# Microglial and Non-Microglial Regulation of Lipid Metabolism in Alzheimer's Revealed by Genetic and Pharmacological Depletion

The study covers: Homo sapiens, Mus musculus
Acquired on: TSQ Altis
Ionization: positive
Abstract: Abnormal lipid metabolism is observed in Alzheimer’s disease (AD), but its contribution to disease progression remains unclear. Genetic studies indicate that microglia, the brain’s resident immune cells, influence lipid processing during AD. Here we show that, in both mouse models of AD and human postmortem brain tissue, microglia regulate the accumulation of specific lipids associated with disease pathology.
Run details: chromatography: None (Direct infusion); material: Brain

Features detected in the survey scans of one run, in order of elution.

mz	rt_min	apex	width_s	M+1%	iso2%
587.8	0.77	4.2e5	8	-	-
531.1	0.77	4.1e5	8	-	-
870.2	0.77	3.9e5	4	-	-
598.6	0.77	3.9e5	7	-	-
925.9	0.77	3.8e5	5	-	-
540.7	0.77	3.5e5	11	-	-
650.5	0.77	3.2e5	10	-	-
983.9	0.77	3.1e5	4	-	-
539.6	0.77	2.9e5	3	-	-
968.2	0.78	4.4e5	16	-	-
941.8	0.78	3.9e5	11	-	-
987.1	0.78	3.7e5	7	-	-
595.7	0.78	3.2e5	6	-	-
555.8	0.79	4.2e5	11	-	-
964.2	0.79	4.2e5	12	-	-
656.8	0.79	4.1e5	7	-	-
676.0	0.79	4.0e5	3	-	-
594.5	0.79	3.8e5	38	-	-
970.0	0.79	3.7e5	13	-	-
897.9	0.79	3.4e5	6	-	-
584.0	0.79	3.0e5	4	-	-
623.2	0.79	4.4e5	8	-	-
605.1	0.79	4.2e5	9	-	-
895.0	0.79	4.2e5	11	-	-
980.3	0.79	4.1e5	11	-	-
755.6	0.79	4.0e5	4	-	-
645.7	0.79	3.7e5	7	-	-
651.7	0.79	3.1e5	3	-	-
611.9	0.79	2.9e5	8	-	-
610.8	0.80	3.9e5	10	-	-
630.4	0.80	3.7e5	17	-	-
617.8	0.80	3.6e5	6	-	-
910.8	0.80	3.4e5	12	-	-
541.2	0.80	3.3e5	9	-	-
580.3	0.80	3.3e5	21	-	-
640.3	0.80	3.2e5	4	-	-
533.7	0.80	3.0e5	2	-	-
731.1	0.81	4.3e5	9	-	-
655.3	0.81	4.2e5	10	-	-
672.7	0.81	4.1e5	13	-	-
678.9	0.81	4.0e5	10	-	-
582.4	0.81	3.8e5	4	-	-
527.4	0.81	3.6e5	6	-	-
997.5	0.81	3.4e5	11	-	-
561.1	0.81	3.3e5	15	-	-
703.0	0.82	4.4e5	12	-	-
712.1	0.82	4.3e5	3	-	-
592.0	0.82	3.8e5	11	-	-
884.0	0.82	3.7e5	4	-	-
662.2	0.82	3.7e5	7	-	-
949.8	0.82	3.5e5	3	-	-
535.7	0.82	3.4e5	9	-	-
600.0	0.83	4.0e5	7	-	-
546.2	0.83	3.9e5	12	-	-
533.3	0.83	3.8e5	4	-	-
919.1	0.84	2.2e5	4	-	-
983.3	0.84	4.1e5	7	-	-
927.9	0.84	4.0e5	7	-	-
543.1	0.84	4.0e5	7	-	-
653.9	0.84	3.8e5	6	-	-
643.2	0.84	3.3e5	3	-	-
646.2	0.84	2.7e5	5	-	-
987.5	0.85	4.3e5	253	-	-
527.8	0.85	4.3e5	6	-	-
923.5	0.85	4.2e5	9	-	-
615.4	0.85	4.2e5	16	-	-
520.2	0.85	4.1e5	20	-	-
844.9	0.85	3.9e5	5	-	-
534.2	0.85	3.6e5	15	-	-
580.7	0.85	3.4e5	6	-	-
608.0	0.85	3.3e5	6	-	-
542.7	0.85	3.3e5	12	-	-
644.2	0.85	3.1e5	4	-	-
584.7	0.86	4.3e5	11	-	-
997.2	0.86	4.3e5	3	94	-
886.9	0.86	4.1e5	6	71	-
579.1	0.86	4.0e5	15	-	-
635.4	0.86	4.0e5	6	-	-
865.7	0.86	3.9e5	5	-	-
526.2	0.86	3.9e5	7	-	-
627.8	0.86	3.8e5	7	-	-
720.0	0.86	3.0e5	7	-	-
622.7	0.86	2.8e5	3	-	-
515.2	0.87	4.3e5	11	-	-
656.4	0.88	4.0e5	265	-	-
961.1	0.88	3.4e5	4	-	-
613.7	0.89	3.7e5	6	-	-
944.8	0.90	4.2e5	250	-	-
989.4	0.90	4.1e5	272	-	-
959.4	0.90	4.1e5	27	-	-
961.9	0.90	4.0e5	9	-	-
637.6	0.90	3.9e5	8	-	-
608.8	0.90	3.8e5	5	-	-
966.8	0.90	3.7e5	4	-	-
542.2	0.90	3.6e5	11	-	-
532.9	0.90	3.5e5	9	-	-
922.9	0.90	3.5e5	5	-	-
716.9	0.90	2.9e5	3	-	-
668.0	0.90	4.0e5	250	-	-
501.8	0.90	3.9e5	4	-	-
634.6	0.90	3.8e5	4	-	-
718.7	0.90	3.8e5	7	-	-
518.3	0.90	3.8e5	10	-	-
899.2	0.90	3.7e5	6	-	-
653.0	0.90	3.6e5	3	-	-
640.1	0.90	3.4e5	5	-	-
729.0	0.90	3.3e5	7	-	-
628.7	0.91	4.0e5	6	-	-
900.1	0.91	3.9e5	250	-	-
527.1	0.91	3.6e5	7	-	-
603.8	0.91	3.4e5	9	-	-
981.8	0.91	2.5e5	4	-	-
531.5	0.92	3.4e5	10	-	-
996.2	0.92	3.4e5	3	-	-
562.8	0.92	3.3e5	8	-	-
569.8	0.92	3.3e5	4	-	-
515.5	0.93	4.0e5	6	-	-
585.6	0.93	3.8e5	7	-	-
514.8	0.93	3.8e5	6	-	-
712.9	0.93	3.4e5	6	-	-
751.1	0.94	4.4e5	6	-	-
590.5	0.94	4.0e5	6	-	-
654.5	0.94	3.9e5	8	-	-
878.0	0.94	3.9e5	3	-	-
989.8	0.94	3.7e5	12	-	-
586.7	0.94	3.2e5	4	-	-
599.9	0.95	4.1e5	4	-	-
594.1	0.95	3.9e5	8	-	-
618.8	0.95	3.4e5	9	-	-
531.1	0.95	4.1e5	4	-	-
730.1	0.95	3.8e5	7	-	-
528.1	0.95	3.7e5	4	-	-
533.3	0.95	3.3e5	4	-	-
534.6	0.95	3.2e5	4	-	-
527.4	0.95	3.2e5	5	-	-
636.7	0.95	3.1e5	4	-	-
543.8	0.95	2.9e5	4	-	-
733.5	0.96	4.2e5	9	-	-
570.9	0.97	4.4e5	6	-	-
612.8	0.97	4.3e5	9	-	-
578.3	0.97	4.2e5	8	-	-
581.5	0.97	4.2e5	18	-	-
950.1	0.97	3.6e5	246	-	-
620.9	0.97	3.4e5	8	-	-
994.8	0.97	3.3e5	248	-	-
628.3	0.97	3.0e5	3	-	-
985.3	0.98	4.2e5	6	-	-
602.0	0.98	4.1e5	259	-	-
963.0	0.98	3.5e5	248	-	-
662.2	0.99	4.3e5	250	-	-
733.1	0.99	4.3e5	245	-	-
596.7	0.99	4.2e5	7	-	-
911.0	0.99	4.1e5	3	-	-
920.9	0.99	4.1e5	253	-	-
562.2	0.99	4.0e5	7	-	-
956.9	0.99	4.0e5	252	-	-
526.7	0.99	3.9e5	4	-	-
587.4	0.99	3.9e5	11	-	-
623.9	0.99	3.8e5	247	-	-
959.1	0.99	3.8e5	3	-	-
541.2	0.99	3.8e5	3	-	-
654.3	0.99	3.6e5	3	-	-
985.8	0.99	3.3e5	251	-	-
594.5	0.99	3.2e5	3	-	-
627.9	0.99	3.1e5	243	-	-
902.1	0.99	3.1e5	250	-	-
582.5	0.99	2.8e5	6	-	-
866.0	1.00	4.3e5	248	-	-
566.1	1.00	4.3e5	12	-	-
979.0	1.00	4.1e5	255	-	-
971.3	1.00	4.0e5	261	-	-
897.8	1.00	4.0e5	248	-	-
869.8	1.00	3.9e5	257	-	-
899.0	1.00	3.9e5	250	-	-
870.9	1.00	3.8e5	246	-	-
532.2	1.00	3.5e5	9	-	-
936.8	1.00	3.5e5	254	-	-
863.3	1.00	3.4e5	245	-	-
638.1	1.00	2.8e5	251	-	-
968.6	1.00	4.3e5	256	97	-
630.9	1.00	4.2e5	244	-	-
975.5	1.00	4.2e5	255	-	-
906.0	1.00	4.1e5	253	-	-
956.1	1.00	3.9e5	255	-	-
943.9	1.00	3.9e5	248	-	-
883.1	1.00	3.6e5	251	-	-
993.0	5.02	3.7e5	243	-	-
744.2	5.02	3.7e5	244	-	-
932.9	5.02	3.6e5	251	-	-
895.0	5.02	3.5e5	251	-	-
665.0	5.02	3.3e5	251	-	-
948.9	5.02	3.2e5	247	-	-
996.5	5.03	4.2e5	269	-	-
647.6	5.03	4.0e5	245	-	-
659.8	5.03	3.4e5	251	-	-
862.8	5.04	4.3e5	247	-	-
984.6	5.04	4.1e5	22	-	-
950.4	5.04	4.0e5	7	-	-
829.1	5.04	4.0e5	248	-	-
939.2	5.04	3.7e5	246	-	-
